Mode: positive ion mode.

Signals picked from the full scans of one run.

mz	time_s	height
610.887	43	7.3e1
109.999	43	8.1e2
200.972	43	3.6e2
111.009	43	3.4e2
112.006	43	3.0e2
413.881	43	2.0e2
225.986	43	1.8e2
672.827	43	1.6e2
231.925	43	1.1e2
385.916	43	8.4e1
555.859	43	7.9e1
255.941	43	7.6e1
700.788	43	7.5e1
140.962	44	2.7e2
151.036	44	1.2e2
320.864	46	8.6e2
526.754	46	5.2e2
442.792	46	3.4e2
528.753	46	2.3e2
426.819	46	1.1e2
678.704	46	9.8e1
594.740	46	8.5e1
512.778	46	8.0e1
460.765	47	2.3e2
190.912	47	2.0e2
276.872	47	1.4e2
358.835	47	1.3e2
374.807	47	1.3e2
632.644	47	3.1e2
616.670	47	2.4e2
716.609	47	2.2e2
364.791	47	2.0e2
718.606	47	1.7e2
800.565	47	1.5e2
790.558	47	1.4e2
786.592	47	1.4e2
886.529	47	1.1e2
1208.380	47	7.5e1
290.844	48	3.0e3
206.880	48	1.8e3
